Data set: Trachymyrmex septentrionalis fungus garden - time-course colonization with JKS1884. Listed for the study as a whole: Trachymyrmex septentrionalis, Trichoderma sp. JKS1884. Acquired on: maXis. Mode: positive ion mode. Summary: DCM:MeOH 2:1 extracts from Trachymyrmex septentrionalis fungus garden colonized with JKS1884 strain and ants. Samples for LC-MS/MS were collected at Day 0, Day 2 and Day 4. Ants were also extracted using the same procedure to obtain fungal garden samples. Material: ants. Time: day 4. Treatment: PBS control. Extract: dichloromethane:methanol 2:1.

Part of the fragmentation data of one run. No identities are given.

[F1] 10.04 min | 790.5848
155.1097 6
237.1252 6
263.0889 6
279.0880 5
285.2398 6
289.1750 6
464.2548 6
465.2623 7
466.2377 6
495.2896 6
504.3293 6
548.3892 9
549.3964 10
678.4667 14
679.4038 5
679.4442 5
787.5862 11
790.5842 100

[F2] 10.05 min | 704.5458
190.1250 50
245.1172 39
258.1511 13
263.1334 13
276.1556 17
286.1440 83
287.1481 15
304.1534 100
305.1584 22
322.1667 98
323.1681 35
350.1585 58
351.1640 16
434.2872 78
435.2943 18
462.2845 43
592.4145 19
704.5441 40

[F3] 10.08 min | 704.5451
190.1245 36
217.1232 13
245.1167 35
276.1593 16
286.1447 82
287.1454 12
304.1535 72
322.1643 100
323.1678 25
350.1604 60
351.1654 12
416.2760 9
434.2889 67
435.2937 18
462.2840 51
463.2904 16
546.4143 12
591.3768 11

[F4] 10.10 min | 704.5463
190.1246 32
217.1255 9
245.1171 28
263.1277 13
276.1590 14
286.1442 64
287.1473 16
304.1541 57
305.1602 13
322.1656 100
323.1665 23
350.1594 67
351.1627 12
434.2887 43
435.2929 15
462.2833 44
463.2862 14
704.5463 27

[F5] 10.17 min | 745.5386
195.0999 5
307.1646 6
335.2194 15
336.2163 5
433.3075 100
434.3119 26
435.3232 8
492.3110 17
505.3258 11
524.3038 5
616.4487 11
617.4468 5
629.4544 10
657.4412 23
658.4554 19
727.5228 7
743.5222 5
745.5405 17

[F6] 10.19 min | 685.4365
496.2600 1
553.3376 1
685.4334 100

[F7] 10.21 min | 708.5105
439.2028 17
440.2050 4
495.2639 99
496.2679 28
497.2702 4
551.3268 100
552.3303 36
553.3345 7
607.3899 80
608.3943 30
609.3981 7
663.4530 46
664.4560 21
665.4606 6

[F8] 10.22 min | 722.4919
439.2011 14
440.2050 3
495.2641 60
496.2677 17
497.2683 3
551.3268 60
552.3305 22
553.3355 4
607.3893 48
608.3931 18
609.3917 4
663.4518 19
664.4581 10
685.4337 100
686.4357 6

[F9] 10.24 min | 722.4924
383.1420 3
439.2002 16
440.2058 4
495.2648 76
496.2681 20
497.2735 5
551.3273 69
552.3304 24
553.3332 5
607.3890 55
608.3934 21
609.3998 4
663.4559 29
664.4561 12
665.4644 3
685.4351 100
686.4405 6

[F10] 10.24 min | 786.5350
122.1006 2
123.0956 8
124.0906 100
125.0868 14
439.2019 5
495.2650 20
496.2718 8
551.3273 33
552.3304 8
607.3900 18
608.3891 6
609.3847 2
663.4504 12
664.4590 5

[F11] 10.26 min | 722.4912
383.1405 2
439.2024 15
440.2051 4
495.2641 71
496.2678 21
497.2734 4
551.3262 64
552.3311 21
553.3326 5
607.3899 42
608.3933 19
609.3928 3
663.4519 20
664.4545 9
665.4586 3
685.4341 100
686.4390 7

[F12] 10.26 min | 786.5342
122.1012 5
123.0965 8
124.0912 100
125.0872 20
439.1979 4
495.2651 22
496.2636 6
551.3271 27
552.3278 10
607.3885 22
608.3989 10
609.3947 3
663.4549 10
664.4580 5

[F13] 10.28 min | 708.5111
383.1406 3
439.2014 18
440.2038 5
495.2653 100
496.2681 30
497.2711 5
551.3276 95
552.3309 32
553.3315 6
607.3893 76
608.3923 30
609.3969 7
663.4525 44
664.4558 19
665.4579 4

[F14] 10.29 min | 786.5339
122.1003 3
123.0970 3
124.0908 100
125.0891 10
439.1956 4
495.2676 11
496.2675 9
551.3287 15
552.3174 5
607.3877 17
608.3901 5
609.4095 2
663.4489 6
664.4622 6

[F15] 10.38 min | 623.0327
125.9941 7
289.9423 12
300.3253 8
331.9468 16
351.9544 7
393.9710 20
413.9795 9
415.9673 19
455.9852 16
475.9962 17
477.0019 6
477.9906 31
540.0040 100
541.0090 10
558.0149 22
620.7048 22
621.4092 6
623.0308 81

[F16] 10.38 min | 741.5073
109.1016 3
135.1172 3
152.0592 3
227.0321 4
245.1560 3
317.2133 3
391.2857 7
392.2883 4
549.4368 3
591.4815 3
599.4514 3
599.5109 8
600.5218 5
685.4277 3
686.4462 3
737.4845 4
738.5005 4
741.5067 100

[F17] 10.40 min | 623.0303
269.9434 11
300.3270 10
349.9650 8
351.9594 17
353.9574 9
391.9670 8
393.9674 27
413.9751 13
415.9751 20
455.9949 12
457.9830 7
475.9912 22
477.9881 44
540.0073 100
541.0087 13
558.0196 34
620.7078 32
623.0323 82

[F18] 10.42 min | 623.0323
289.9490 12
300.3253 11
311.9533 11
351.9612 10
373.9650 9
393.9675 20
413.9749 9
415.9692 16
455.9886 21
457.9857 16
475.9921 17
477.9897 46
540.0060 100
541.0118 9
558.0163 33
620.7039 41
621.4298 9
623.0293 100

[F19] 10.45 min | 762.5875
101.0766 22
102.1339 10
133.1072 9
164.0112 8
336.2119 11
382.2186 14
408.1946 8
448.3486 8
494.3430 24
505.3857 8
599.5179 12
604.3998 7
606.4648 13
607.4711 17
621.4769 15
650.4591 14
651.4459 12
762.5884 100

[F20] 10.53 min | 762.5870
101.0761 10
147.1115 9
164.0147 12
336.2159 18
372.2563 9
380.2044 8
382.2206 13
392.2797 15
492.3377 25
494.3477 22
495.3488 9
538.3483 9
599.4991 9
604.4572 16
606.4829 17
650.4587 25
651.4727 8
762.5914 100

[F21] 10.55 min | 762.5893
101.0768 14
120.9684 7
164.0144 9
240.1601 12
280.1542 15
306.1357 7
336.2132 7
362.1964 7
382.2218 10
419.2634 6
494.3443 17
495.3451 14
538.3370 7
606.4694 18
607.4887 12
650.4642 32
651.4642 12
762.5882 100

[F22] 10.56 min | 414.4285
121.0790 5
217.0782 5
275.2629 5
275.9606 5
284.3287 6
296.3293 7
312.3444 5
313.3581 6
328.3478 8
329.2596 5
338.3821 9
340.3964 25
341.3849 5
394.4382 100
395.4436 20
411.4328 5
412.4474 15
414.4279 16

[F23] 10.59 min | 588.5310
135.9757 6
181.0871 8
185.1654 8
202.9949 6
207.9548 5
340.3930 11
402.9944 6
514.5336 6
558.0015 8
586.6115 9
588.5251 100

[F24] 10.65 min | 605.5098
95.0923 3
149.1309 2
187.0765 3
284.2722 3
297.3363 4
298.3559 4
310.3022 3
321.2413 3
340.3903 4
352.3936 3
364.2891 3
372.2677 2
459.1958 3
603.4453 3
603.5623 3
605.5115 100

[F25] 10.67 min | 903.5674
460.2246 31
492.2472 17
493.2521 12
515.2399 14
519.2339 51
520.2459 100
521.2485 37
546.2504 8
547.2725 10
548.2757 23
575.2664 15
606.2813 95
607.2913 33
635.2836 20
703.3475 11
885.5658 10
886.5645 21
903.5754 93

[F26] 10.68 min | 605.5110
175.0019 2
181.1621 2
197.9965 3
217.1895 3
223.1122 2
280.2771 3
282.3193 4
296.3350 7
323.3028 3
325.3695 2
349.1739 2
352.3886 4
433.3322 3
603.4155 4
603.4532 4
605.5101 100

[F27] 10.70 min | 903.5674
460.2248 21
461.2292 10
492.2492 24
505.2255 12
519.2373 26
520.2469 100
521.2486 27
548.2750 17
549.2805 8
575.2669 21
593.2775 16
594.2787 8
606.2828 89
607.2874 39
635.2842 12
886.5623 21
887.5663 10
903.5646 79

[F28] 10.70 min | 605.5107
174.0179 4
211.0943 5
247.0491 5
283.2866 4
284.3564 5
296.3358 13
300.3221 5
307.3319 4
352.3909 9
356.3951 5
466.4239 5
602.5633 4
603.4506 11
605.5126 100

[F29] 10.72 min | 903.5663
460.2231 23
461.2292 11
492.2495 27
493.2570 11
505.2195 9
519.2401 41
520.2450 100
521.2502 28
547.2597 9
548.2752 21
575.2628 17
606.2848 71
607.2837 32
635.2834 18
636.2985 9
885.5469 8
886.5693 13
903.5634 70

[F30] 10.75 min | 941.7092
335.2249 27
461.3601 21
517.3417 18
541.3801 17
684.4942 16
701.4998 29
713.5023 22
740.5781 20
741.5270 17
765.5234 45
766.5294 17
835.6096 24
836.5960 17
837.6129 23
853.6139 100
854.6200 48
855.6304 17
941.7014 30

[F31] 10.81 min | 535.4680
240.2642 1
280.2574 1
281.2902 1
282.2796 11
283.2892 2
285.3382 1
299.3082 1
300.3302 4
309.8207 1
334.8024 2
352.3928 1
354.8055 2
415.8053 1
433.4622 1
518.5137 2
532.3821 1
533.2582 1
535.4678 100

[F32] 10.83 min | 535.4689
97.0734 2
101.0623 1
123.1177 1
137.1382 1
153.0363 1
165.0815 1
281.3007 2
282.2787 9
283.2802 3
300.3066 1
337.1395 1
363.7881 2
372.6607 1
426.7919 2
477.2795 1
508.5388 1
533.3398 1
535.4681 100

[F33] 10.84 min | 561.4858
164.0729 3
185.9615 3
195.1240 2
235.0872 3
251.1232 2
261.1438 3
284.3374 4
310.2897 4
327.3384 3
338.3787 3
389.1305 4
499.4550 2
559.4393 8
559.5071 21
561.4839 100

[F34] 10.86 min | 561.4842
185.1398 2
235.0905 2
256.2975 3
270.1599 2
284.3313 4
310.2809 3
310.3086 3
350.3804 3
416.9477 3
559.4229 7
559.5162 23
561.4828 100

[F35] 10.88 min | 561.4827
169.0264 2
177.0849 2
197.0748 2
206.1795 2
256.2827 2
282.2800 3
291.1627 2
312.2902 2
312.3656 6
323.1794 3
357.1985 2
358.1770 3
559.4107 2
559.5106 12
561.4837 100

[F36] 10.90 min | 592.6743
284.3323 2
340.3921 2
356.3861 1
357.3858 1
590.6595 2
592.6734 100

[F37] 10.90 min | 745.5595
149.0453 2
175.1490 2
239.0575 2
275.1315 2
355.2171 2
409.1841 7
418.4369 2
477.3400 2
521.2601 3
521.3031 14
522.3087 4
633.4308 34
634.4349 15
636.4630 2
657.4703 4
701.0027 2
743.5371 4
745.5588 100

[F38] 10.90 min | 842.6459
167.0678 5
197.0808 9
217.0415 5
229.0781 5
279.0873 5
339.1566 4
366.1910 4
409.2559 5
489.2705 4
515.3796 4
528.3777 5
563.5260 4
618.4001 5
730.5422 10
731.5326 16
732.4669 4
840.6218 21
842.6457 100

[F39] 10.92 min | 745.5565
111.1181 3
115.0830 3
161.0224 3
169.0874 3
187.1542 3
206.1151 3
213.0798 4
409.1759 6
473.4204 3
521.3049 19
522.3170 7
633.4326 38
633.7590 3
634.4404 12
635.4541 5
690.5059 3
742.3965 3
745.5545 100

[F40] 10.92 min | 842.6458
170.9743 5
251.0942 4
256.1842 5
351.2093 4
399.2455 5
506.2771 4
616.3855 4
728.5074 10
730.5547 13
731.4882 5
731.5444 9
734.5188 8
839.7986 4
840.6284 27
840.6885 6
842.6472 100

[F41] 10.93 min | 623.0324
290.9396 13
300.3268 23
331.9467 16
340.3540 10
340.3875 13
393.9698 49
413.9741 27
415.9687 26
416.9641 13
455.9883 28
457.9812 16
475.9952 39
477.9850 68
540.0087 100
541.0043 10
558.0140 32
620.7056 53
623.0283 96

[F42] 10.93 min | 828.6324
166.1004 13
191.0371 5
194.1276 20
207.1439 9
239.0925 6
248.1265 8
251.2428 6
254.1579 6
267.1649 8
279.1366 8
391.2807 100
391.4380 6
392.2852 15
394.7229 6
535.3805 6
575.4239 7
716.5027 10
828.6326 73

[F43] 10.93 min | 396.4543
97.1075 6
158.9682 5
201.1275 4
229.2689 6
256.2626 7
256.3020 5
269.1334 5
327.0919 6
396.4537 100

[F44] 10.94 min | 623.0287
289.9520 11
300.3257 32
331.9524 11
351.9633 17
391.9713 13
393.9707 34
413.9812 22
415.9749 15
455.9840 45
457.9839 13
475.9962 19
477.9887 77
478.9846 11
540.0093 98
541.0010 35
558.0182 32
620.7101 67
623.0315 100

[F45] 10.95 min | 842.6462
118.1295 5
207.1031 3
269.2086 4
281.1471 5
327.2289 3
331.2090 3
385.2329 4
417.3089 4
525.3581 4
528.3898 4
616.3843 4
618.3976 5
619.3890 4
728.5001 6
730.5281 21
731.5506 4
840.6329 21
842.6503 100

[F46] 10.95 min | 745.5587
166.0989 4
199.0950 4
200.0921 4
209.0545 4
219.0008 4
236.1366 4
409.1747 3
505.2881 4
521.3105 10
523.3618 4
601.5252 3
633.4266 16
634.4412 17
635.4390 5
635.4806 5
677.6041 4
743.6055 4
745.5657 100

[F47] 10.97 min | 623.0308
287.9559 8
289.9394 9
300.3259 31
331.9500 12
333.9455 9
351.9561 16
353.9551 9
393.9785 13
413.9801 20
455.9837 35
457.9803 19
475.9889 21
477.9823 40
540.0079 90
541.0133 10
558.0097 48
620.7054 69
623.0281 100

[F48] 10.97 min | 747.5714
123.0504 2
249.2193 1
411.1885 2
505.3110 2
521.3010 5
522.3162 4
523.3195 4
619.4446 2
620.4407 2
633.4346 14
634.4308 5
635.3248 1
635.4500 12
636.4438 3
637.4597 1
745.1404 1
745.5634 42
747.5723 100

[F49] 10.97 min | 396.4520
132.1071 5
159.0181 5
173.0129 4
177.0129 4
200.2391 10
228.2654 7
268.3061 4
340.3959 5
354.9961 4
380.4186 8
396.4538 100

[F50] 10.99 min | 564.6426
182.9853 1
244.2672 1
282.2804 2
282.3089 1
283.2575 1
284.3016 3
284.3287 2
285.3334 1
310.3199 2
310.3448 2
312.3561 2
328.3597 3
329.3606 1
340.3943 2
381.1594 1
548.5810 1
562.4207 1
564.6411 100

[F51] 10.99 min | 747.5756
242.0779 3
304.8659 1
411.1643 1
411.1912 1
435.3247 1
503.2766 1
505.3058 2
523.3303 5
524.3429 1
633.4325 4
634.4266 3
635.3220 1
635.4465 23
636.4498 9
637.4492 2
745.4907 1
745.5647 14
747.5710 100

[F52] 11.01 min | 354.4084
282.3184 3
300.3245 39
301.3287 5
354.4067 100

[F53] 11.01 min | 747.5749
95.0894 2
111.0527 1
179.0731 2
221.1135 1
297.0604 2
411.1988 2
505.3101 3
521.2958 2
523.3170 4
614.5522 1
633.4326 4
635.4479 19
636.4545 11
637.4455 2
687.4919 1
745.4324 2
745.5568 15
747.5768 100

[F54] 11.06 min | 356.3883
282.3147 9
300.3260 78
301.3308 15
310.3400 2
354.4094 100

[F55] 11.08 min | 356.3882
282.3152 7
283.3226 3
300.3260 81
301.3297 16
310.3455 3
354.4080 100

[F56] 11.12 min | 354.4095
282.3103 3
300.3240 30
301.3303 3
310.3459 1
352.3910 1
354.4079 100

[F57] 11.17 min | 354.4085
154.1292 1
272.2930 1
282.3117 1
300.3256 21
301.3244 1
352.3882 1
354.4074 100

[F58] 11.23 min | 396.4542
121.9572 5
131.0061 6
144.1843 11
155.9429 5
169.1084 5
179.0797 8
193.0916 5
246.1354 6
284.3262 5
324.1476 5
396.4529 100

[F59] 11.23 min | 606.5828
99.0915 7
107.0940 11
122.1046 6
127.1590 7
147.1153 5
259.2421 8
276.2673 100
277.2694 11
278.2784 12
296.3258 24
312.3253 15
313.3271 8
326.3767 10
352.3964 8
353.3972 12
400.9789 7
589.5780 6
604.6100 6

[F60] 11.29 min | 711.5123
195.1030 5
294.2528 4
340.3939 4
361.2690 5
427.2020 4
495.2670 15
496.2597 4
551.3195 12
607.3890 11
608.3841 5
609.3863 4
643.4202 7
643.5258 100
644.5294 50
645.5204 12
663.4550 6
690.3992 4
708.1659 5
